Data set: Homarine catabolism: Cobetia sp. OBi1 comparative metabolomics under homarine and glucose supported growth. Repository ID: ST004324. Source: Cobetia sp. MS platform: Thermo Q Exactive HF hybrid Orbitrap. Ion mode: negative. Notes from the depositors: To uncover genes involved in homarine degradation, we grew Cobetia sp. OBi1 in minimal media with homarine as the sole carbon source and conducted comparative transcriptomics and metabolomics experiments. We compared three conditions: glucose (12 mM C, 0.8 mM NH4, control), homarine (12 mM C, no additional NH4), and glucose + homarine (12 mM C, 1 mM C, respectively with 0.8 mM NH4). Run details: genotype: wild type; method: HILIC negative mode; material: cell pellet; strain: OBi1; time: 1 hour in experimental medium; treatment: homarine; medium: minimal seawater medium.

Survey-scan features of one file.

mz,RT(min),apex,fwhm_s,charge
176.082,15.48,3.3e4,29,-
215.082,15.48,3.1e4,11,-
176.057,15.48,3.1e4,31,-
174.078,15.48,2.9e4,24,-
215.009,15.50,7.5e4,144,-
290.894,15.50,4.2e4,32,-
143.070,15.50,4.0e4,46,-
228.089,15.50,3.9e4,12,-
178.903,15.50,3.3e4,12,-
135.035,15.50,3.1e4,26,-
139.014,15.50,2.9e4,10,-
96.019,15.50,2.8e4,28,-
68.024,15.52,3.5e4,27,-
142.040,15.52,3.4e4,17,-
358.880,15.52,3.3e4,27,-
135.067,15.54,4.4e4,11,-
165.040,15.54,3.6e4,13,-
155.035,15.54,3.4e4,14,-
243.100,15.54,3.1e4,18,-
231.154,15.55,3.3e4,26,-
151.050,15.55,3.1e4,72,-
141.030,15.55,2.9e4,25,-
61.009,15.57,4.5e4,14,-
212.133,15.59,4.7e4,8,-
350.860,15.59,3.9e4,21,-
98.966,15.65,1.2e5,9,-
224.102,15.65,8.0e4,20,-
203.123,15.66,5.0e4,18,-
264.094,15.66,3.3e4,21,-
61.009,15.68,5.5e4,16,-
221.154,15.68,3.3e4,11,-
244.905,15.68,3.3e4,16,-
212.131,15.70,5.5e4,7,-
96.976,15.71,2.9e5,15,-
117.928,15.71,2.8e5,99,-
61.115,15.71,1.5e5,27,-
96.976,15.84,2.8e5,11,-
122.035,15.86,2.7e5,13,-
138.066,15.86,1.1e5,18,-
134.071,15.86,7.0e4,52,-
243.100,15.86,4.0e4,4,-
158.035,15.86,3.1e4,12,-
155.035,15.86,3.1e4,6,-
61.998,15.87,8.4e4,16,-
183.067,15.87,4.4e4,43,-
174.078,15.87,3.6e4,20,-
178.902,15.87,3.5e4,28,-
142.040,15.87,3.3e4,17,-
216.909,15.89,3.1e4,8,-
126.904,15.89,3.0e4,35,-
156.996,15.94,3.2e4,24,-
98.966,15.96,1.3e5,21,-
97.003,15.98,3.0e4,23,-
122.035,16.00,2.1e5,6,-
158.943,16.00,3.0e4,53,-
220.936,16.02,3.2e4,50,-
149.046,16.03,1.1e5,37,-
193.073,16.03,4.6e4,12,-
167.057,16.03,3.4e4,48,-
176.046,16.03,3.2e4,23,-
160.062,16.05,4.8e4,10,-
130.040,16.07,2.7e5,26,-
95.024,16.07,2.5e5,28,-
90.009,16.07,1.7e5,30,-
76.987,16.07,1.6e5,6,-
93.008,16.07,1.5e5,28,-
116.024,16.07,1.1e5,24,-
61.008,16.07,4.7e4,12,-
227.054,16.07,3.6e4,19,-
172.070,16.07,3.4e4,5,-
169.051,16.07,2.8e4,41,-
134.035,16.09,2.8e5,42,-
147.067,16.09,1.5e5,36,-
61.017,16.09,1.2e5,19,-
146.035,16.09,7.1e4,23,-
162.078,16.09,4.7e4,19,-
96.019,16.09,3.7e4,18,-
61.010,16.09,3.5e4,25,-
147.030,16.09,3.0e4,20,-
63.961,16.09,2.8e4,6,-
93.019,16.10,1.1e5,11,-
157.011,16.10,1.0e5,14,-
68.024,16.10,6.5e4,18,-
117.045,16.10,3.3e4,38,-
98.966,16.14,1.4e5,8,-
209.009,16.16,1.5e5,12,-
212.132,16.16,6.4e4,35,-
61.026,16.16,4.6e4,16,-
211.062,16.16,3.4e4,15,-
61.005,16.17,5.2e4,14,-
224.906,16.17,3.7e4,5,-
123.030,16.17,3.0e4,6,-
163.062,16.19,2.8e5,42,-
171.067,16.19,2.5e5,24,-
157.051,16.19,2.1e5,27,-
159.067,16.19,2.0e5,30,-
133.051,16.19,2.0e5,28,-
186.078,16.19,2.0e5,13,-
175.062,16.19,1.8e5,28,-
111.019,16.19,1.5e5,28,-
162.066,16.19,1.5e5,24,-
189.078,16.19,1.4e5,28,-
138.066,16.19,1.4e5,23,-
146.071,16.19,1.1e5,27,-
94.029,16.19,1.0e5,20,-
202.073,16.19,9.9e4,16,-
173.083,16.19,9.8e4,27,-
160.051,16.19,9.4e4,28,-
165.019,16.19,8.9e4,29,-
164.046,16.19,8.1e4,23,-
123.019,16.19,7.4e4,27,-
135.055,16.19,6.9e4,33,-
158.046,16.19,6.5e4,32,-
188.057,16.19,6.4e4,8,-
185.083,16.19,6.3e4,18,-
178.061,16.19,5.1e4,40,-
196.062,16.19,4.7e4,16,-
203.093,16.19,4.5e4,19,-
156.056,16.19,4.2e4,27,-
158.035,16.19,4.1e4,20,-
132.019,16.19,3.8e4,37,-
176.057,16.19,3.6e4,8,-
199.062,16.19,3.2e4,24,-
138.940,16.19,3.1e4,73,-
96.976,16.21,2.7e5,12,-
134.972,16.21,3.3e4,23,-
84.019,16.23,7.7e4,28,-
61.009,16.23,5.1e4,21,-
97.003,16.23,4.0e4,15,-
225.089,16.23,3.9e4,54,-
141.030,16.23,3.1e4,34,-
76.969,16.25,2.7e5,377,-
122.035,16.25,2.5e5,7,-
66.008,16.25,2.3e5,11,-
99.019,16.25,1.9e5,81,-
76.003,16.25,1.5e5,22,-
69.008,16.25,1.3e5,16,-
65.997,16.25,1.2e5,21,-
177.077,16.25,1.0e5,42,-
110.043,16.25,7.0e4,17,-
336.899,16.25,6.8e4,52,-
139.050,16.25,5.6e4,27,-
93.019,16.25,5.5e4,4,-
94.040,16.25,4.6e4,17,-
111.008,16.25,4.5e4,34,-
200.094,16.25,4.2e4,36,-
79.029,16.25,4.1e4,15,-
137.046,16.25,3.6e4,44,-
137.054,16.25,3.0e4,22,-
126.030,16.25,2.9e4,55,-
92.049,16.26,1.9e5,216,-
320.895,16.26,4.0e4,34,-
120.030,16.26,3.5e4,20,-
158.943,16.26,3.0e4,14,-
176.046,16.26,2.9e4,10,-
210.078,16.28,3.4e4,11,-
130.040,16.30,2.0e5,13,-
174.067,16.30,4.9e4,38,-
91.039,16.30,3.5e4,25,-
176.082,16.30,3.4e4,37,-
96.044,16.30,2.9e4,11,-
102.018,16.30,2.9e4,42,-
61.027,16.31,5.6e4,29,-
178.902,16.31,3.6e4,16,-
205.073,16.31,3.6e4,19,-
61.001,16.33,1.9e5,9,-
93.019,16.33,4.7e4,7,-
358.881,16.35,3.8e4,91,-
152.034,16.38,3.6e4,37,-
139.975,16.38,3.1e4,33,-
298.914,16.42,6.4e4,93,-
61.027,16.44,5.9e4,16,-
140.993,16.47,3.7e4,15,-
93.019,16.49,3.8e4,30,-
61.004,16.49,3.1e4,7,-
112.936,16.51,2.6e5,10,-
176.082,16.51,3.3e4,5,-
122.035,16.52,2.6e5,7,-
158.943,16.52,3.9e4,116,-
147.030,16.52,3.4e4,9,-
237.089,16.52,3.0e4,4,-
117.045,16.54,3.3e4,7,-
123.008,16.58,2.9e4,44,-
300.980,16.63,2.9e4,30,-
61.009,16.66,5.4e4,85,-
61.001,16.68,1.8e5,7,-
198.954,16.68,7.9e4,96,-
276.932,16.68,6.0e4,35,-
212.018,16.68,4.8e4,13,-
98.966,16.70,1.1e5,10,-
258.921,16.70,6.4e4,172,-
125.899,16.80,8.8e4,45,-
134.046,16.80,3.0e4,10,-
126.904,16.80,2.9e4,20,-
115.039,16.82,1.0e5,45,-
137.940,16.84,2.6e5,146,-
95.024,16.84,2.5e5,65,-
123.055,16.84,2.4e5,146,-
150.066,16.84,2.4e5,17,-
99.019,16.84,2.1e5,48,-
